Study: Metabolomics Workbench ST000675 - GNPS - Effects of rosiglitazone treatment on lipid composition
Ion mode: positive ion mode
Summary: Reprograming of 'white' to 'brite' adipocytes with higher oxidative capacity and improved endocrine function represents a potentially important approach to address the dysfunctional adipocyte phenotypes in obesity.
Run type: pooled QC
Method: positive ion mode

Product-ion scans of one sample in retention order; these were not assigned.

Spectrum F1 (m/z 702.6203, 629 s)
147.1112 [17]
159.1214 [9]
203.1799 [8]
215.1877 [3]
229.1933 [8]
255.2048 [3]
255.2161 [6]
266.2815 [9]
273.2508 [6]
339.2928 [40]
364.2668 [23]
369.3459 [80]
381.3565 [82]
381.3904 [14]
383.3716 [82]
702.6208 [100]

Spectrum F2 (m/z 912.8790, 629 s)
264.2684 [29]
269.2259 [6]
287.2365 [10]
565.5187 [39]
579.5301 [6]
591.5327 [75]
593.5524 [8]
599.5053 [23]
611.5024 [7]
613.5238 [24]
614.6208 [17]
614.6454 [8]
615.5302 [20]
625.5274 [17]
627.5144 [7]
627.5355 [6]
630.6221 [22]
632.6349 [100]
639.5355 [9]
830.7360 [20]
894.8587 [73]
895.7743 [27]

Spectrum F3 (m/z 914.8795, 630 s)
587.5053 [5]
589.5187 [10]
591.5361 [11]
599.5055 [6]
601.5187 [73]
603.5320 [12]
615.5355 [100]
617.5510 [81]
627.5308 [14]
629.5520 [8]
634.6492 [4]
641.5545 [4]
879.7810 [3]
897.7942 [25]

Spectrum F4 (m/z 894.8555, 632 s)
59.0655 [1]
88.1116 [23]
552.5084 [3]
577.3658 [3]
577.5172 [7]
578.5194 [3]
597.5013 [2]
829.6444 [5]
829.6873 [2]
847.6683 [2]
859.7004 [4]
894.8498 [100]

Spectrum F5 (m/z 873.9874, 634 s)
551.4918 [3]
573.4767 [14]
573.5085 [4]
573.6756 [3]
574.4932 [42]
575.5005 [54]
576.5092 [100]
576.6102 [4]
577.5255 [11]
578.5130 [11]
578.5356 [9]
599.4958 [18]
599.5209 [6]
600.5088 [71]
601.5288 [7]
602.5180 [22]
603.5541 [10]
786.5887 [8]
856.7161 [8]
856.7515 [43]
856.8461 [11]
856.8611 [12]

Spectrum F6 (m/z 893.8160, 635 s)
575.3666 [2]
576.3889 [5]
592.5291 [8]
593.5457 [10]
593.5762 [2]
594.5109 [2]
594.5469 [11]
604.5160 [2]
604.5476 [3]
605.5400 [7]
606.5519 [6]
610.5425 [2]
611.5687 [3]
620.5678 [2]
828.6418 [5]
828.6705 [5]
846.6716 [2]
858.6937 [7]
858.7260 [6]
876.7332 [2]
881.7562 [6]
893.8220 [100]

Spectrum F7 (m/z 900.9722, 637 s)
575.5037 [3]
577.5175 [6]
579.5357 [11]
599.5068 [10]
601.5201 [100]
603.5366 [55]
605.5493 [4]
627.5345 [11]
883.7800 [19]

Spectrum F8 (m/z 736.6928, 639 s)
88.0778 [10]
88.1140 [76]
116.1438 [3]
179.0023 [2]
431.2860 [7]
701.5770 [17]
719.5823 [5]
736.6964 [100]

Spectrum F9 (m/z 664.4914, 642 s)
259.2386 [4]
287.2731 [4]
369.3557 [100]
440.2092 [10]
496.2673 [11]
552.3408 [44]
608.4018 [10]
629.5325 [25]

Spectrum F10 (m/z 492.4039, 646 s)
60.0861 [7]
102.1281 [100]
307.1064 [3]
383.0656 [6]
457.1904 [4]
475.3012 [8]
490.8320 [4]
492.4056 [43]

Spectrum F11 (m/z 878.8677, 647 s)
551.5056 [4]
577.5193 [99]
579.5344 [96]
605.5505 [100]
607.5666 [3]
861.7934 [4]

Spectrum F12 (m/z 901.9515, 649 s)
252.2660 [4]
265.2466 [3]
578.5126 [9]
599.5042 [5]
600.5051 [5]
601.5197 [52]
602.5227 [100]
602.6138 [5]
602.6440 [6]
603.5363 [30]
604.5418 [52]
884.7573 [3]
884.8015 [19]

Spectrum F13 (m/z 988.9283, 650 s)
60.0815 [1]
88.1149 [5]
102.1284 [21]
139.0520 [1]
579.5406 [1]
872.8071 [2]
953.8271 [2]
971.7117 [4]
971.7379 [3]
971.8047 [2]
971.8331 [10]
988.9216 [100]

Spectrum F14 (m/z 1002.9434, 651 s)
88.1134 [11]
89.1176 [5]
102.1295 [2]
116.1438 [14]
579.5270 [4]
631.5649 [3]
874.7826 [5]
921.5801 [7]
1002.9458 [100]

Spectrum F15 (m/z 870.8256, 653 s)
573.4876 [3]
575.5093 [2]
579.5341 [4]
580.5402 [11]
581.5410 [27]
582.5438 [36]
583.5469 [20]
597.4866 [3]
599.5056 [2]
853.7209 [2]
870.8288 [100]

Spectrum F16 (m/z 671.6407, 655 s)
369.3546 [24]
370.3562 [82]
371.3604 [100]
372.3634 [43]
671.6460 [54]

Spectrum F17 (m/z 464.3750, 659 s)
74.0988 [100]
102.1310 [5]
223.0671 [15]
343.0125 [78]
429.0930 [77]

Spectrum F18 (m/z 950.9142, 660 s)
88.1137 [12]
102.1341 [1]
651.5384 [1]
651.6089 [1]
950.9072 [100]

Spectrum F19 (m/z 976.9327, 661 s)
59.0642 [1]
88.1134 [15]
605.5402 [1]
964.8115 [1]
964.8429 [1]
976.9230 [100]

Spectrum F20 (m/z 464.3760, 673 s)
74.0986 [82]
88.1149 [10]
102.1282 [6]
147.0652 [4]
175.1199 [4]
207.0282 [11]
223.0569 [19]
341.0124 [7]
341.0305 [22]
343.0192 [36]
357.0663 [6]
381.2382 [15]
417.3195 [12]
429.0741 [28]
429.0959 [7]
429.1134 [6]
429.3429 [3]
431.0879 [19]
447.0971 [20]
447.1201 [53]
447.2213 [3]
464.3774 [100]

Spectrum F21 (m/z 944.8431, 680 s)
88.1133 [3]
305.2473 [2]
367.3338 [4]
369.3509 [16]
575.4922 [4]
577.5063 [1]
603.5346 [6]
605.5378 [2]
623.5748 [27]
645.5513 [4]
645.6151 [39]
647.5773 [25]
647.6175 [2]
647.6608 [1]
649.5737 [4]
671.6049 [1]
671.6398 [7]
673.6560 [4]
927.7727 [1]
927.8674 [3]
927.9490 [2]
944.8470 [100]

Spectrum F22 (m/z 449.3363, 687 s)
59.0638 [45]
59.0691 [9]
88.1131 [20]
116.1489 [3]
279.1535 [12]
354.9496 [9]
388.9341 [5]
388.9522 [33]
389.0259 [38]
449.3430 [100]

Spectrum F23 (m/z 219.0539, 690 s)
54.9887 [13]
71.9540 [3]
98.9768 [100]
158.9964 [10]
159.0286 [56]
200.9251 [35]

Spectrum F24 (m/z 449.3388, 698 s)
59.0638 [64]
88.1155 [3]
301.1423 [3]
326.8992 [6]
354.9388 [12]
367.0959 [9]
371.9006 [9]
387.0873 [12]
388.9979 [3]
389.0216 [6]
389.1357 [6]
389.1928 [9]
449.3421 [100]

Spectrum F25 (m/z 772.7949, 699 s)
111.1158 [3]
125.1322 [3]
279.2322 [3]
298.2779 [4]
475.5234 [36]
492.5518 [7]
643.6376 [4]
755.7643 [85]
772.7899 [100]

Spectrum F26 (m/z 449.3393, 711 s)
59.0627 [41]
84.0833 [3]
88.1111 [10]
102.1257 [2]
189.0509 [5]
240.9061 [3]
240.9883 [1]
267.0441 [5]
284.9963 [5]
345.0111 [9]
348.1075 [2]
387.0909 [8]
431.0555 [2]
449.3430 [100]

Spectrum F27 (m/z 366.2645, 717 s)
88.1136 [60]
201.0476 [14]
223.1029 [4]
279.0938 [100]
348.9784 [3]
349.2468 [4]
366.2607 [15]

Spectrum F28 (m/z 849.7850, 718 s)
263.2308 [1]
549.4881 [10]
550.4919 [17]
551.5050 [7]
552.5084 [9]
575.5076 [12]
576.5061 [28]
577.5253 [6]
578.5249 [8]
603.5190 [1]
603.5399 [2]
604.5409 [7]
724.3290 [1]
724.3513 [1]
742.3436 [3]
754.3900 [1]
762.6094 [2]
789.6349 [2]
814.4785 [1]
832.7528 [2]
849.7738 [100]

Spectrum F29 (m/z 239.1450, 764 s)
59.0538 [14]
77.0423 [9]
80.9500 [6]
84.0854 [4]
98.9759 [4]
105.0336 [72]
110.0302 [5]
117.0931 [3]
127.0511 [6]
127.0879 [6]
128.0359 [8]
163.0746 [100]
170.0841 [9]
180.9776 [12]
197.0888 [31]
220.9252 [6]

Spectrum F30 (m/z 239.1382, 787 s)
59.0513 [10]
80.9469 [7]
105.0330 [42]
110.0191 [4]
127.0485 [6]
152.0728 [4]
155.0498 [20]
163.0732 [50]
180.9809 [17]
197.0926 [10]
239.1396 [100]

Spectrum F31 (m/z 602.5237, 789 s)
88.1130 [56]
212.1172 [5]
284.9706 [2]
525.2183 [7]
602.5198 [100]

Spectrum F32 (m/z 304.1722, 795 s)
104.9914 [17]
111.1196 [7]
113.0602 [100]
133.9821 [16]
161.0188 [9]
183.9526 [40]
199.8931 [3]
199.9040 [10]
200.9285 [20]
218.9373 [24]
244.0052 [15]
262.9811 [48]
304.1736 [45]

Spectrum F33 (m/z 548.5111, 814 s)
107.0499 [21]
149.0592 [41]
163.1105 [5]
167.0703 [18]
205.1180 [3]
219.1791 [4]
419.3537 [78]
475.4148 [100]
489.2527 [4]
531.4756 [14]
548.5068 [80]

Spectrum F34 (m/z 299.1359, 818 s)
80.9494 [5]
96.9524 [26]
105.0330 [4]
130.9381 [84]
180.9755 [19]
187.0009 [100]
238.9283 [55]
243.0629 [48]
283.0460 [10]

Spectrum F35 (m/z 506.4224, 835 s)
88.1138 [42]
116.1434 [100]
506.4227 [45]

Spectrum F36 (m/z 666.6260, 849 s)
369.3524 [100]
631.5395 [4]
666.6198 [29]

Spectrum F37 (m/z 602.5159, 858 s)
88.1134 [53]
212.1203 [3]
525.2130 [5]
602.5169 [100]

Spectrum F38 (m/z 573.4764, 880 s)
59.0633 [100]
252.9887 [9]
513.1791 [12]
522.3141 [6]
538.3276 [32]
556.3525 [19]

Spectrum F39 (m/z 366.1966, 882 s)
88.1129 [44]
201.0480 [9]
263.0168 [9]
279.0950 [100]
296.9130 [14]
314.9268 [5]
331.9611 [20]
366.1982 [39]

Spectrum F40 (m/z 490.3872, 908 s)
88.1122 [17]
100.1139 [72]
149.0196 [5]
455.2325 [4]
455.3355 [17]
473.2773 [30]
490.3839 [100]

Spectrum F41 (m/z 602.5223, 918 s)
88.1133 [58]
525.1998 [2]
555.2607 [3]
602.5164 [100]

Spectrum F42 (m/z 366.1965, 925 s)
88.1142 [39]
201.0450 [9]
263.0196 [7]
279.0938 [100]
280.9308 [3]
296.9130 [15]
305.9633 [6]
314.9292 [9]
331.9567 [17]
366.1951 [30]

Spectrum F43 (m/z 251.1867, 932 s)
80.9489 [4]
98.9855 [4]
107.9657 [7]
121.0289 [16]
130.9341 [4]
149.0238 [100]
149.0580 [20]
177.0561 [22]
190.9792 [4]
205.1212 [18]
233.1194 [14]
251.1844 [4]

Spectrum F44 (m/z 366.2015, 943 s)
88.1134 [44]
201.0449 [12]
222.9679 [3]
263.0190 [9]
279.0938 [100]
286.8982 [4]
296.9159 [6]
305.9506 [4]
314.9301 [5]
366.1981 [24]

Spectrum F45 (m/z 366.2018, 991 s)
88.1131 [40]
201.0443 [11]
279.0934 [100]
296.9118 [11]
305.9336 [4]
314.9213 [4]
331.9500 [9]
348.9812 [4]
366.2018 [33]

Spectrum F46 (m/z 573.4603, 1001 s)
59.0634 [16]
252.9853 [3]
261.1086 [1]
513.2255 [2]
538.3325 [6]
573.4677 [100]

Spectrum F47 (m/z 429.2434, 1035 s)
88.1138 [17]
102.1304 [12]
341.0135 [4]
368.9712 [18]
369.0335 [9]
429.2447 [100]

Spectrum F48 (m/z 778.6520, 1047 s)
116.1427 [4]
193.0175 [4]
221.0480 [17]
237.0437 [3]
461.2934 [5]
473.3323 [29]
489.3270 [6]
491.3412 [4]
725.6064 [8]
731.5804 [4]
743.6237 [100]
761.6318 [16]
778.6610 [73]

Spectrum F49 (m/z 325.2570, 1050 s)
88.1143 [42]
107.9670 [3]
181.0599 [5]
204.9452 [5]
222.9761 [31]
223.1079 [5]
223.9766 [11]
238.1596 [4]
264.9404 [8]
264.9876 [100]
265.0394 [4]
265.9812 [10]
283.1615 [7]
325.2573 [33]

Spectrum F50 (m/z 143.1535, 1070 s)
55.0608 [1]
59.0633 [12]
60.0466 [4]
84.0833 [10]
101.0705 [2]
101.1089 [15]
102.0944 [7]
143.1549 [100]

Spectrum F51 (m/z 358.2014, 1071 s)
152.0635 [8]
229.0398 [12]
247.0595 [3]
265.0683 [4]
341.0955 [100]
358.1966 [13]

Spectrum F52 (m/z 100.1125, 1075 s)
55.0576 [96]
58.0684 [8]
59.0608 [4]
83.0870 [95]
100.1141 [100]

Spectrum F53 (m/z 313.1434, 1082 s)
65.0382 [4]
91.0540 [87]
149.0218 [100]
205.0842 [24]
234.8890 [19]
250.9612 [6]
252.9944 [9]
294.8602 [6]

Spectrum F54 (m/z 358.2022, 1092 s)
98.9755 [7]
152.0641 [11]
165.0672 [5]
247.0488 [5]
256.9638 [89]
274.9719 [3]
313.1483 [8]
317.0219 [4]
341.0930 [100]
358.2040 [14]

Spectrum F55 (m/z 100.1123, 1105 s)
53.0452 [3]
55.0573 [51]
58.0698 [2]
59.0653 [7]
83.0873 [55]
100.1145 [100]

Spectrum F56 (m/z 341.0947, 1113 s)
152.0656 [8]
152.9180 [9]
154.9320 [12]
158.9021 [17]
214.9499 [14]
216.9646 [9]
218.9575 [8]
220.9468 [5]
228.0866 [5]
229.0438 [14]
236.9246 [8]
236.9417 [8]
252.8708 [8]
252.9041 [6]
258.9594 [19]
280.9385 [18]
280.9656 [12]
280.9894 [7]
296.9078 [5]
296.9574 [16]
296.9942 [11]
341.0958 [100]

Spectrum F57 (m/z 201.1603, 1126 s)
54.9881 [5]
59.9322 [9]
71.9564 [5]
75.0527 [4]
87.9397 [10]
98.9765 [100]
99.9794 [45]
100.9574 [37]
115.9793 [4]
118.9434 [21]
140.0045 [6]
140.9664 [3]
141.0042 [14]
141.0474 [6]
159.1187 [5]
159.9709 [96]
160.0333 [5]
201.1585 [28]

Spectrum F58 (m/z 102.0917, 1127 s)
58.0660 [3]
60.0489 [94]
60.0842 [12]
102.0938 [100]
